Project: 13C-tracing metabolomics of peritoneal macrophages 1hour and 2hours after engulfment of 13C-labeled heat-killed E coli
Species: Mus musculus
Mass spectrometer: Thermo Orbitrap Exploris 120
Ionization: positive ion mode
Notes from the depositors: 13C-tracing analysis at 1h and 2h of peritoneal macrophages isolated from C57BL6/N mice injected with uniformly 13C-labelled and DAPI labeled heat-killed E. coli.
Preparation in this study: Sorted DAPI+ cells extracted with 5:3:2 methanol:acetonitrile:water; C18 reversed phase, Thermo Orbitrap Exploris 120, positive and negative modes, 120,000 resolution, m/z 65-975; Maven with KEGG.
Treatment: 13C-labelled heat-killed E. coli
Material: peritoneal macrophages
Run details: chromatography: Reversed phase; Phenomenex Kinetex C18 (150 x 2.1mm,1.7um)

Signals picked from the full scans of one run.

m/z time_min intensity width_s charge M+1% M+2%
241.216 0.75 6.4e4 22 - - -
71.029 0.75 6.3e4 8 - - -
165.983 0.75 6.2e4 7 - - -
210.009 0.75 5.8e4 5 - - -
477.104 0.76 8.4e4 5 - - -
111.522 0.76 7.0e4 1 - - -
155.075 0.76 6.1e4 4 - - -
111.020 0.76 1.1e6 4 1 5 7
293.089 0.76 3.7e5 3 - - -
691.012 0.76 8.9e4 9 1 46 -
191.001 0.76 6.3e4 3 - - -
140.996 0.76 6.2e4 5 - - -
98.512 0.77 9.2e5 2 - - -
343.211 0.77 1.4e5 61 - - -
109.515 0.77 5.6e4 9 - - -
108.518 0.77 9.4e4 20 - - -
488.999 0.77 6.8e4 8 - - -
70.013 0.78 2.4e5 5 - - -
143.040 0.78 7.6e4 11 - - -
371.020 0.78 7.4e4 15 - - -
130.008 0.78 6.3e4 54 - - -
145.035 0.78 6.1e4 4 - - -
99.014 0.79 6.9e4 2 - - -
337.015 0.79 6.7e4 28 - - -
179.493 0.79 5.3e4 11 - - -
315.070 0.79 1.3e5 2 - - -
83.536 0.79 9.2e4 55 - - -
110.020 0.80 2.9e5 3 - - -
89.008 0.80 9.7e4 35 - - -
214.004 0.80 8.7e4 10 - - -
341.003 0.80 7.0e4 15 - - -
184.986 0.80 2.3e5 49 - - -
69.045 0.81 1.3e5 11 - - -
174.012 0.81 1.2e5 14 - - -
142.967 0.81 6.0e4 11 - - -
238.928 0.81 5.9e4 15 - - -
118.086 0.81 3.9e5 2 - - -
83.038 0.82 8.0e4 18 - - -
133.105 0.82 4.8e5 1 - - -
190.988 0.82 1.7e5 12 - - -
169.977 0.82 1.3e5 54 - - -
98.984 0.83 5.3e5 5 - - -
132.103 0.83 1.2e5 1 - - -
264.101 0.83 6.8e4 9 - - -
100.510 0.83 6.3e5 7 - - -
322.993 0.83 1.4e5 19 - - -
120.024 0.83 5.4e4 16 - - -
170.982 0.84 8.1e4 9 - - -
283.263 0.84 1.2e5 62 - - -
85.084 0.84 7.6e4 32 - - -
110.020 0.85 5.0e5 1 - - -
90.507 0.85 2.7e5 7 - - -
128.951 0.85 1.9e5 53 - - -
186.981 0.85 9.4e4 56 - - -
99.014 0.86 1.3e5 4 - - -
112.018 0.86 4.4e5 58 - - -
118.086 0.86 3.9e5 6 - - -
112.520 0.86 6.1e4 4 - - -
233.150 0.87 4.1e5 12 - - -
138.122 0.87 4.0e5 5 - - -
269.088 0.88 3.8e5 10 1 12 -
136.115 0.88 7.4e4 8 - - -
89.507 0.88 1.1e6 5 - - -
111.522 0.88 1.1e5 55 - - -
176.038 0.88 1.1e5 11 - - -
151.035 0.88 8.4e4 58 - - -
90.008 0.89 6.1e4 4 - - -
111.020 0.89 1.0e6 3 - - -
141.114 0.89 3.1e5 48 - - -
291.070 0.89 1.8e5 6 - - -
237.090 0.89 9.5e4 10 - - -
202.078 0.90 8.6e5 28 - - -
101.096 0.90 1.0e5 58 - - -
110.020 0.91 6.4e5 4 - - -
132.105 0.91 8.7e4 6 - - -
87.081 0.92 1.4e5 53 - - -
90.008 0.92 5.7e4 2 - - -
100.510 0.93 6.0e5 48 - - -
239.103 0.93 2.1e5 7 - - -
90.008 0.93 6.6e4 1 - - -
181.996 0.94 7.0e4 47 - - -
278.117 0.95 8.6e4 10 - - -
80.050 0.96 6.6e4 50 - - -
102.034 0.97 5.1e5 5 - - -
115.964 0.97 1.1e5 53 - - -
384.859 0.97 7.0e4 2 3 58 -
403.867 0.97 5.9e4 2 3 57 -
110.522 0.98 7.2e4 5 - - -
251.106 0.98 6.5e4 8 - - -
215.139 0.98 7.6e4 10 - - -
383.712 0.98 5.6e4 3 - - -
203.139 0.99 5.7e5 8 1 10 -
261.145 0.99 3.8e5 9 1 13 -
218.139 0.99 3.8e5 6 1 12 -
486.961 0.99 6.3e4 30 - - -
111.020 1.00 1.0e6 5 - - -
189.123 1.00 9.8e5 8 - - -
513.262 1.00 9.4e4 13 - - -
303.145 1.00 7.2e4 5 - - -
81.521 1.01 8.4e5 8 - - -
94.045 1.01 2.7e5 58 - - -
280.129 1.01 1.5e5 7 1 15 -
173.078 1.01 7.1e4 9 - - -
167.999 1.01 6.8e4 53 - - -
175.613 1.01 6.7e4 4 - - -
232.980 1.01 5.5e4 5 - - -
190.127 1.02 8.7e4 8 - - -
156.991 1.02 6.6e4 54 - - -
111.020 1.03 1.0e6 3 - - -
269.113 1.03 2.8e5 5 1 13 -
110.522 1.03 7.7e4 4 - - -
82.537 1.05 8.0e5 57 - - -
81.521 1.06 8.6e5 3 - - -
102.034 1.07 6.4e5 11 - - -
253.118 1.07 8.5e5 9 1 14 -
111.020 1.08 1.0e6 8 - - -
310.140 1.08 9.7e4 8 1 17 -
195.993 1.08 2.0e5 53 - - -
322.187 1.09 5.7e4 9 - - -
81.521 1.09 9.1e5 6 - - -
100.011 1.10 1.0e5 54 - - -
111.550 1.10 5.4e4 44 - - -
283.129 1.11 6.6e4 10 - - -
294.145 1.12 1.8e5 11 1 16 -
101.509 1.13 8.0e4 54 - - -
110.020 1.15 9.9e5 15 - - -
201.008 1.15 2.7e5 44 - - -
267.134 1.16 1.6e5 13 - - -
110.542 1.16 8.6e4 52 - - -
217.155 1.16 2.5e5 12 - - -
102.034 1.17 5.6e5 10 - - -
235.111 1.17 5.3e4 12 - - -
90.507 1.18 2.8e5 48 - - -
73.532 1.20 1.7e5 55 - - -
81.521 1.21 8.7e5 6 - - -
154.967 1.21 9.9e4 55 - - -
68.994 1.23 7.1e4 31 - - -
91.505 1.23 1.0e5 55 - - -
367.150 1.23 9.1e4 14 - - -
130.967 1.28 1.8e5 45 - - -
81.521 1.29 8.6e5 6 - - -
171.993 1.29 2.9e5 44 - - -
156.966 1.29 1.1e5 42 - - -
119.536 1.29 5.7e4 42 - - -
79.018 1.29 5.2e5 55 - - -
148.977 1.29 1.9e5 25 - - -
100.014 1.29 1.1e5 55 - - -
83.038 1.29 7.9e4 15 - - -
126.972 1.30 9.9e4 53 - - -
70.013 1.30 3.4e5 51 - - -
99.531 1.30 3.3e5 15 - - -
77.999 1.30 1.4e5 38 - - -
170.488 1.31 6.9e4 38 - - -
167.090 1.31 4.1e5 16 1 4 -
155.003 1.31 5.3e4 44 - - -
110.020 1.32 9.8e5 1 - - -
91.028 1.32 1.2e5 56 - - -
111.020 1.32 8.3e5 3 - - -
175.116 1.32 8.7e4 13 - - -
219.134 1.33 5.2e5 7 - - -
120.081 1.33 4.6e5 16 1 9 -
118.086 1.33 2.0e5 25 1 9 -
172.956 1.33 1.1e5 47 - - -
143.997 1.34 9.2e4 55 - - -
114.074 1.34 8.6e4 52 - - -
146.961 1.34 5.6e4 54 - - -
159.965 1.35 5.8e4 44 - - -
88.509 1.35 1.1e5 42 - - -
223.064 1.35 8.4e4 53 - - -
113.964 1.36 5.7e5 48 1 3 -
131.974 1.36 1.6e5 46 - - -
236.939 1.37 5.4e4 41 - - -
83.038 1.38 7.5e4 3 - - -
219.134 1.38 7.0e5 3 - - -
102.034 1.38 5.0e5 5 - - -
99.014 1.38 2.7e5 45 - - -
87.004 1.38 2.1e5 37 - - -
158.003 1.39 3.2e5 56 - - -
154.990 1.39 3.1e5 47 - - -
159.969 1.39 2.8e5 40 - - -
182.985 1.39 6.4e5 43 - - -
141.959 1.39 5.9e5 47 - - -
167.013 1.39 1.2e5 58 - - -
176.013 1.40 8.2e4 53 - - -
219.134 1.41 7.6e5 2 - - -
186.956 1.41 6.2e5 35 - - -
100.076 1.41 2.2e5 28 - - -
110.020 1.42 1.0e6 3 - - -
102.034 1.43 4.9e5 8 - - -
118.528 1.43 1.7e5 42 - - -
97.515 1.44 2.3e5 43 - - -
81.521 1.46 8.1e5 3 - - -
99.531 1.46 3.1e5 17 - - -
182.962 1.47 8.2e4 56 - - -
148.977 1.47 1.9e5 19 - - -
90.009 1.47 1.2e5 43 - - -
220.137 1.47 1.0e5 13 - - -
110.020 1.48 9.7e5 6 - - -
202.078 1.49 7.3e5 3 - - -
295.129 1.49 7.0e4 11 - - -
